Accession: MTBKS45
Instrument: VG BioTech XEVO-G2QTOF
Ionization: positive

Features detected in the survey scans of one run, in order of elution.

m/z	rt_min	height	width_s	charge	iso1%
89.504	8.00	4.5e2	2	-	-
112.520	8.00	5.6e2	1	-	-
169.978	8.00	5.2e2	1	-	-
98.514	8.00	3.8e2	1	-	-
171.994	8.01	3.9e2	2	-	-
102.129	8.01	4.0e2	1	-	-
90.510	8.02	5.2e2	1	-	-
91.505	8.03	4.2e2	2	-	-
171.987	8.03	3.5e2	1	-	-
112.518	8.03	6.4e2	1	-	-
169.980	8.04	5.1e2	1	-	-
201.977	8.04	3.5e2	1	-	-
99.513	8.04	3.9e2	0	-	-
140.997	8.05	3.4e2	1	-	-
91.503	8.07	4.5e2	0	-	-
171.150	8.07	3.5e2	1	-	-
154.991	8.08	4.3e2	1	-	-
156.968	8.08	3.4e2	2	-	-
99.513	8.08	4.0e2	1	-	-
186.983	8.09	6.2e2	6	-	-
171.994	8.09	4.0e2	1	-	-
113.965	8.09	3.8e2	4	-	-
90.503	8.10	6.7e2	0	-	-
131.535	8.10	3.6e2	1	-	-
286.312	8.11	4.0e2	2	-	-
99.513	8.12	3.4e2	2	-	-
156.990	8.12	4.1e2	1	-	-
91.505	8.12	5.2e2	3	-	-
113.967	8.13	3.6e2	1	-	-
109.523	8.13	3.4e2	0	-	-
112.520	8.14	7.4e2	1	-	-
110.522	8.14	3.9e2	2	-	-
90.508	8.15	8.5e2	1	-	-
286.314	8.15	3.9e2	1	-	-
171.993	8.15	4.3e2	2	-	-
113.018	8.16	7.0e2	2	-	-
154.992	8.16	5.0e2	1	-	-
158.005	8.16	4.4e2	1	-	-
171.151	8.16	4.0e2	1	-	-
169.978	8.17	4.5e2	1	-	-
102.129	8.17	3.8e2	1	-	-
91.502	8.17	4.3e2	1	-	-
154.993	8.18	3.8e2	1	-	-
182.965	8.18	3.7e2	2	-	-
113.016	8.18	3.4e2	1	-	-
286.310	8.18	5.0e2	2	-	-
90.497	8.19	3.5e2	1	-	-
154.990	8.20	4.2e2	2	-	-
113.964	8.20	3.4e2	3	-	-
171.150	8.20	4.0e2	4	-	-
91.503	8.21	5.6e2	1	-	-
186.982	8.22	4.3e2	3	-	-
182.989	8.23	4.2e2	1	-	-
169.978	8.24	5.8e2	3	-	-
199.988	8.24	3.4e2	2	-	-
91.503	8.24	4.1e2	1	-	-
99.513	8.25	4.1e2	2	-	-
115.966	8.26	4.1e2	0	-	-
91.505	8.26	5.3e2	1	-	-
186.980	8.27	4.3e2	1	-	-
171.993	8.27	3.8e2	1	-	-
140.996	8.27	5.3e2	1	-	-
112.520	8.27	7.0e2	2	-	-
171.153	8.27	3.8e2	1	-	-
91.501	8.27	3.5e2	1	-	-
395.242	8.28	4.4e2	3	1	33
89.507	8.28	6.9e2	7	-	-
201.977	8.28	3.7e2	1	-	-
186.980	8.29	4.1e2	1	-	-
143.959	8.29	3.6e2	2	-	-
141.984	8.29	4.0e2	3	-	-
171.995	8.30	3.4e2	1	-	-
140.996	8.30	4.8e2	1	-	-
156.991	8.31	3.5e2	2	-	-
186.985	8.31	4.7e2	3	-	-
110.521	8.31	3.8e2	4	-	-
171.149	8.31	3.9e2	3	-	-
98.512	8.33	3.7e2	2	-	-
143.960	8.34	3.6e2	5	-	-
99.512	8.34	3.9e2	2	-	-
154.994	8.34	4.3e2	1	-	-
171.147	8.35	4.3e2	1	-	-
141.981	8.35	4.1e2	1	-	-
186.981	8.36	5.0e2	2	1	13
171.149	8.37	5.0e2	2	-	-
169.978	8.37	4.0e2	2	-	-
186.986	8.37	4.3e2	2	-	-
241.884	8.37	3.7e2	1	-	-
98.513	8.37	4.0e2	2	-	-
241.888	8.37	3.5e2	1	-	-
209.193	8.37	3.5e2	1	-	-
110.522	8.38	3.6e2	1	-	-
128.952	8.38	5.3e2	1	-	-
141.961	8.38	4.4e2	1	-	-
186.981	8.39	4.1e2	1	-	-
141.959	8.39	4.6e2	1	-	-
140.999	8.39	3.4e2	2	-	-
307.229	8.39	5.2e2	1	-	-
509.278	8.40	3.9e2	1	-	-
234.194	8.40	3.9e2	1	-	-
